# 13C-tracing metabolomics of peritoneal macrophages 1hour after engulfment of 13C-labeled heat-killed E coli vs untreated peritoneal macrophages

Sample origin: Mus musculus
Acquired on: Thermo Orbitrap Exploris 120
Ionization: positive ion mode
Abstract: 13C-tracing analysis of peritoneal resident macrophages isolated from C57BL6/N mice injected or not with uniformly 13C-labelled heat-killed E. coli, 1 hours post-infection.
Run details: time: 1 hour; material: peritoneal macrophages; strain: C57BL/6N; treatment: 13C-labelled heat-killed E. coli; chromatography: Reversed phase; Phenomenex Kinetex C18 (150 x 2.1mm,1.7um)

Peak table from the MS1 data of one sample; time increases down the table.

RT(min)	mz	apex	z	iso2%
3.48	150.103	1.1e5	-	-
3.49	101.071	5.9e5	-	-
3.49	175.098	1.2e5	-	-
3.49	700.557	9.4e4	1	-
3.51	163.098	5.0e5	1	-
3.51	161.082	2.2e5	-	-
3.51	192.124	1.7e5	-	-
3.51	177.113	1.3e5	-	-
3.51	190.109	1.1e5	-	-
3.51	180.124	9.6e4	-	-
3.51	110.071	1.2e6	-	-
3.51	111.092	1.1e6	-	-
3.51	112.087	8.7e5	-	-
3.51	113.071	8.4e5	-	-
3.51	122.071	5.8e5	-	-
3.51	99.092	5.1e5	-	-
3.51	113.108	4.4e5	-	-
3.51	123.079	4.3e5	-	-
3.51	138.103	4.0e5	-	-
3.51	136.087	3.6e5	-	-
3.51	155.129	3.1e5	-	-
3.51	70.065	3.1e5	-	-
3.51	95.061	2.9e5	-	-
3.51	140.118	2.8e5	-	-
3.51	149.082	2.6e5	-	-
3.51	101.108	2.3e5	-	-
3.51	169.145	2.2e5	-	-
3.51	109.076	1.8e5	-	-
3.51	107.061	1.6e5	-	-
3.51	120.056	1.4e5	-	-
3.51	137.082	1.1e5	-	-
3.51	656.531	9.6e4	1	-
3.51	121.064	9.6e4	-	-
3.51	139.123	7.7e4	-	-
3.51	154.097	7.5e4	-	-
3.51	661.487	7.0e4	-	-
3.51	134.071	6.3e4	-	-
3.51	135.079	6.0e4	-	-
3.52	111.522	6.2e4	-	-
3.52	284.295	2.5e5	1	-
3.54	612.505	1.0e5	-	-
3.54	217.105	6.9e4	-	-
3.54	617.460	6.8e4	-	-
3.54	90.977	1.3e6	-	-
3.54	111.522	6.2e4	-	-
3.55	165.113	3.3e5	-	-
3.55	155.129	2.9e5	-	-
3.55	169.145	2.2e5	-	-
3.55	152.118	2.1e5	-	-
3.55	194.140	2.0e5	-	-
3.55	114.103	1.9e5	-	-
3.55	179.129	1.7e5	-	-
3.55	177.113	1.5e5	-	-
3.55	181.145	1.4e5	-	-
3.55	208.156	1.2e5	-	-
3.55	206.140	1.1e5	-	-
3.56	97.076	1.3e6	-	-
3.56	126.103	1.2e6	-	-
3.56	113.071	1.1e6	-	-
3.56	101.071	1.0e6	-	-
3.56	111.092	9.7e5	-	-
3.56	112.087	7.9e5	-	-
3.56	153.113	7.5e5	-	-
3.56	101.035	5.9e5	-	-
3.56	163.098	5.1e5	-	-
3.56	99.092	4.8e5	-	-
3.56	122.071	4.5e5	-	-
3.56	123.079	4.4e5	-	-
3.56	151.098	4.0e5	-	-
3.56	140.082	3.9e5	-	-
3.56	167.129	3.6e5	-	-
3.56	113.108	3.4e5	-	-
3.56	138.103	3.3e5	-	-
3.56	136.087	3.3e5	-	-
3.56	95.061	3.0e5	-	-
3.56	74.060	2.8e5	-	-
3.56	131.082	2.8e5	-	-
3.56	129.066	2.8e5	-	-
3.56	86.079	2.5e5	-	-
3.56	149.082	2.4e5	-	-
3.56	70.065	2.3e5	-	-
3.56	140.118	2.1e5	-	-
3.56	96.068	2.1e5	-	-
3.56	101.108	2.1e5	-	-
3.56	125.107	2.0e5	-	-
3.56	161.082	2.0e5	-	-
3.56	115.050	1.9e5	-	-
3.56	142.098	1.6e5	-	-
3.56	98.072	1.6e5	-	-
3.56	142.134	1.4e5	-	-
3.56	109.076	1.4e5	-	-
3.56	179.093	1.3e5	-	-
3.56	150.103	1.2e5	-	-
3.56	76.039	1.2e5	-	-
3.56	167.093	1.1e5	-	-
3.56	148.087	9.9e4	-	-
3.56	108.068	9.9e4	-	-
3.56	137.082	9.4e4	-	-
3.56	170.093	8.4e4	-	-
3.56	85.040	7.1e4	-	-
3.56	152.082	7.0e4	-	-
3.56	139.123	6.8e4	-	-
3.56	135.079	6.3e4	-	-
3.56	110.522	1.3e5	-	-
3.56	568.479	8.6e4	-	-
3.56	82.053	7.7e4	-	-
3.56	573.434	7.6e4	-	-
3.56	781.188	7.6e4	1	47
3.56	776.233	6.1e4	1	76
3.56	366.324	5.8e4	-	-
3.56	559.092	7.7e4	-	-
3.57	365.320	1.4e5	-	-
3.57	566.194	9.3e4	1	-
3.57	114.128	5.9e4	-	-
3.58	192.124	2.3e5	-	-
3.58	180.124	1.7e5	-	-
3.58	206.140	1.6e5	-	-
3.58	190.109	1.4e5	-	-
3.58	233.151	9.6e4	-	-
3.58	222.171	8.1e4	-	-
3.58	176.106	7.6e4	-	-
3.58	166.097	7.3e4	-	-
3.58	529.408	7.2e4	-	-
3.58	219.135	7.0e4	-	-
3.58	221.151	6.9e4	-	-
3.58	181.108	6.2e4	-	-
3.58	218.140	6.1e4	-	-
3.58	564.197	3.2e5	1	-
3.58	557.095	2.2e5	1	-
3.58	110.522	1.0e5	-	-
3.59	175.098	1.3e5	-	-
3.59	119.082	9.1e4	-	-
3.59	139.098	7.7e4	-	-
3.59	127.087	6.1e4	-	-
3.59	200.093	5.8e4	-	-
3.59	519.139	4.1e5	1	28
3.60	138.103	3.2e5	-	-
3.60	140.118	2.4e5	-	-
3.60	103.087	1.4e5	-	-
3.60	130.134	7.5e4	-	-
3.60	540.159	3.1e5	-	-
3.60	485.381	9.8e4	1	-
3.60	111.522	9.2e4	-	-
3.61	69.045	7.5e5	-	-
3.62	441.355	9.9e4	-	-
3.62	111.522	6.8e4	-	-
3.63	110.071	4.0e5	-	-
3.63	101.071	3.2e5	-	-
3.63	153.113	5.4e5	-	-
3.63	111.092	4.7e5	-	-
3.63	167.129	3.7e5	-	-
3.63	165.113	3.0e5	-	-
3.63	155.129	2.5e5	-	-
3.63	113.108	2.2e5	-	-
3.63	169.145	1.7e5	-	-
3.63	152.118	1.6e5	-	-
3.64	397.329	7.1e4	-	-
3.65	740.558	6.6e4	-	-
3.65	110.522	1.2e5	-	-
3.65	742.573	7.7e4	-	-
3.65	124.087	8.0e5	-	-
3.65	99.056	7.2e5	-	-
3.65	113.071	4.4e5	-	-
3.65	175.098	8.3e4	-	-
3.65	790.574	7.8e4	1	-
3.66	110.071	5.2e5	-	-
3.66	728.521	3.1e5	1	-
3.66	685.436	9.2e4	-	-
3.66	788.559	7.1e4	-	-
3.67	158.964	1.3e6	-	-
3.67	107.967	1.1e5	-	-
3.68	116.144	5.6e5	1	-
3.68	118.123	3.8e5	-	-
3.68	116.107	3.4e5	-	-
3.68	213.142	2.9e5	-	-
3.68	121.966	2.5e5	-	-
3.68	539.523	1.4e5	-	-
3.68	112.112	1.2e5	-	-
3.68	872.539	1.1e5	-	-
3.68	103.956	1.0e5	-	-
3.68	144.138	8.6e4	-	-
3.68	689.497	8.5e4	1	-
3.68	420.885	7.0e4	-	-
3.68	184.889	5.8e4	-	-
3.68	610.184	1.0e6	1	30
3.68	294.939	5.5e5	-	-
3.68	430.914	4.7e5	-	-
3.68	498.901	2.2e5	-	-
3.68	243.942	1.5e5	-	-
3.68	520.509	7.8e4	-	-
3.69	362.926	6.4e5	1	-
3.69	216.923	2.6e5	-	-
3.69	242.925	1.6e5	-	-
3.69	566.889	1.2e5	-	-
3.69	218.920	9.0e4	-	-
3.69	352.897	9.0e4	-	-
3.69	220.156	8.9e4	-	-
3.69	634.876	6.5e4	-	-
3.69	164.118	6.3e4	-	-
3.69	222.171	6.0e4	-	-
3.69	807.069	5.9e4	-	-
3.69	158.964	1.2e6	-	-
3.69	171.186	8.0e5	1	-
3.69	560.502	5.4e5	1	10
3.69	163.098	4.7e5	-	-
3.69	122.097	2.9e5	-	-
3.69	149.082	2.5e5	-	-
3.69	177.113	2.0e5	-	-
3.69	161.082	1.9e5	-	-
3.69	141.139	1.8e5	-	-
3.69	196.156	1.4e5	-	-
3.69	179.093	1.4e5	-	-
3.69	190.109	1.4e5	-	-
3.69	96.068	1.3e5	-	-
3.69	208.156	1.2e5	-	-
3.69	193.145	8.0e4	-	-
3.69	148.087	6.5e4	-	-
3.69	176.106	6.3e4	-	-
3.69	113.071	7.7e5	-	-
3.69	150.128	4.1e5	1	-
3.69	101.035	3.8e5	-	-
3.69	123.079	3.5e5	-	-
3.69	136.087	2.3e5	-	-
3.69	129.066	2.1e5	-	-
3.69	131.082	2.0e5	-	-
3.69	850.555	2.0e5	1	-
3.69	206.140	1.6e5	-	-
3.69	84.081	1.3e5	-	-
3.69	107.061	1.3e5	-	-
3.69	95.061	1.3e5	-	-
3.69	204.124	1.1e5	-	-
3.69	176.143	1.0e5	-	-
3.69	326.877	1.0e5	-	-
3.69	822.523	9.8e4	-	-
3.69	162.907	8.7e4	-	-
3.69	191.129	8.1e4	-	-
3.69	609.082	6.5e4	-	-
3.70	110.071	1.1e6	-	-
3.70	804.552	1.0e6	1	-
3.70	173.201	4.3e5	-	-
3.70	538.520	3.5e5	-	-
3.70	830.568	2.4e5	-	-
3.70	559.518	2.1e5	1	-
3.70	70.065	2.1e5	-	-
3.70	828.553	1.3e5	1	-
3.70	142.098	1.2e5	-	-
3.70	816.589	1.1e5	1	-
3.70	876.571	1.1e5	1	-
3.70	108.068	9.4e4	-	-
3.70	798.542	9.2e4	-	-
3.70	105.043	8.5e4	-	-
3.70	317.903	7.6e4	-	-
3.70	194.118	7.5e4	-	-
3.70	223.180	7.3e4	-	-
3.70	610.734	6.7e4	-	-
3.70	86.097	6.6e4	-	-
3.70	834.526	6.4e4	-	-
3.70	537.535	6.2e4	-	-
3.70	454.293	6.1e4	-	-
3.70	848.538	6.0e4	-	-
3.70	97.076	9.8e5	-	-
3.70	153.113	9.6e5	-	-
3.70	101.071	8.6e5	-	-
3.70	112.087	8.0e5	-	-
3.70	754.536	7.4e5	1	-
3.70	151.098	5.1e5	-	-
3.70	167.129	5.0e5	-	-
3.70	165.113	4.8e5	-	-
3.70	155.129	4.6e5	-	-
3.70	780.552	4.3e5	1	-
3.70	768.589	4.1e5	-	-
3.70	122.071	4.1e5	-	-
3.70	113.108	4.0e5	-	-
3.70	99.092	3.8e5	-	-
3.70	138.103	3.7e5	-	-
3.70	553.390	3.2e5	1	-
3.70	169.145	3.2e5	-	-
3.70	192.124	2.8e5	-	-
3.70	179.129	2.7e5	-	-
3.70	194.140	2.6e5	-	-
3.70	140.118	2.6e5	-	-
3.70	152.118	2.6e5	-	-
3.70	181.145	2.4e5	-	-
3.70	74.060	2.3e5	-	-
3.70	72.081	2.1e5	-	-
3.70	178.109	2.1e5	-	-
3.70	726.561	2.0e5	1	-
3.70	180.124	1.8e5	-	-
3.70	109.076	1.7e5	-	-
3.70	150.103	1.5e5	-	-
3.70	154.134	1.4e5	-	-
3.70	304.300	1.4e5	-	-
3.70	175.098	1.3e5	-	-
3.70	166.134	1.3e5	-	-
3.70	202.109	1.1e5	-	-
3.70	531.408	1.0e5	-	-
3.70	176.093	9.0e4	-	-
3.70	233.151	9.0e4	-	-
3.70	794.061	8.8e4	-	-
3.70	156.113	7.3e4	-	-
3.70	413.885	6.7e4	-	-
3.70	770.511	6.4e4	-	-
3.70	304.894	6.3e4	-	-
3.70	738.508	6.1e4	-	-
3.70	672.422	6.1e4	-	-
3.70	769.054	5.7e4	-	-
3.71	100.112	8.3e5	-	-
3.71	118.086	8.3e5	-	-
3.71	224.988	4.5e5	-	-
3.71	98.072	1.7e5	-	-
3.71	834.600	1.3e5	1	-
3.71	125.071	8.8e4	-	-
3.71	345.898	8.5e4	-	-
3.71	138.066	8.1e4	-	-
3.71	117.139	5.3e5	-	-
3.71	752.521	1.4e5	-	-
3.71	149.023	1.4e5	-	-
3.71	836.544	1.2e5	-	-
3.71	249.915	1.1e5	-	-
3.71	277.910	1.1e5	-	-
3.71	812.616	1.0e5	-	-
3.71	742.538	9.5e4	-	-
3.71	833.588	9.5e4	-	-
3.71	739.641	6.8e4	-	-
3.71	816.552	6.8e4	-	-
3.72	808.584	1.3e6	1	-
3.72	90.506	9.1e5	-	-
3.72	790.559	3.9e5	1	-
3.72	222.954	2.3e5	-	-
3.72	201.973	1.8e5	-	-
3.72	812.543	1.7e5	-	-
3.72	795.609	1.3e5	-	-
3.72	836.616	1.2e5	-	-
3.72	772.586	1.2e5	-	-
3.72	742.651	1.1e5	-	-
3.72	788.544	1.1e5	-	-
3.72	767.578	1.1e5	-	-
3.72	814.633	9.8e4	-	-
3.72	740.644	9.8e4	-	-
3.72	719.542	8.9e4	-	-
3.72	815.701	8.6e4	-	-
3.72	690.563	8.4e4	-	-
3.72	87.401	8.2e4	-	-
3.72	407.346	8.1e4	-	-
3.72	357.301	7.7e4	-	-
3.72	719.578	7.5e4	-	-
3.72	81.395	7.0e4	-	-
3.72	182.962	9.2e5	-	-
3.72	221.994	5.2e5	-	-
3.72	333.425	4.4e5	-	-
3.72	813.685	1.9e5	-	-
3.72	352.793	1.6e5	-	-
3.72	762.528	1.1e5	-	-
3.73	224.989	1.2e6	1	-
3.73	68.993	1.2e6	-	-
3.73	354.932	6.2e5	-	-
3.73	315.929	2.7e5	-	-
3.73	143.981	9.6e5	-	-
3.73	83.536	9.0e5	-	-
3.73	169.046	8.9e5	-	-
3.73	92.504	7.4e5	-	-
3.73	187.981	7.2e5	-	-
3.73	78.999	5.5e5	-	-
3.73	313.929	5.5e5	-	-
3.73	102.553	4.7e5	-	-
3.73	265.132	4.3e5	-	-
3.73	168.976	4.2e5	-	-
3.73	189.489	4.0e5	-	-
3.73	341.924	3.7e5	-	-
3.73	238.173	3.5e5	-	-
3.73	74.032	2.8e5	-	-
3.73	757.556	2.8e5	-	-
3.73	318.908	2.2e5	-	-
3.74	108.518	1.2e6	-	-
3.74	228.008	1.2e6	-	-
3.74	133.530	1.2e6	-	-
3.74	123.040	1.1e6	-	-
3.74	94.547	1.1e6	-	-
3.74	185.997	1.1e6	-	-
3.74	114.558	1.0e6	-	-
3.74	113.519	9.4e5	-	-
3.74	177.981	9.2e5	-	-
3.74	163.965	7.9e5	-	-
3.74	83.038	7.8e5	-	-
3.74	255.939	7.5e5	-	-
3.74	296.966	7.1e5	-	-
3.74	157.989	6.0e5	-	-
3.74	242.011	5.9e5	-	-
3.74	493.729	5.9e5	-	-
3.74	415.763	5.8e5	-	-
3.74	471.239	5.2e5	-	-
3.74	208.015	5.1e5	-	-
3.74	128.019	4.8e5	-	-
3.74	119.029	4.7e5	-	-
3.74	747.574	3.4e5	-	-
3.74	174.957	3.4e5	-	-
3.74	290.913	2.8e5	-	-
3.74	332.916	2.7e5	-	-
3.74	83.039	2.7e5	-	-
3.74	285.646	2.7e5	-	-
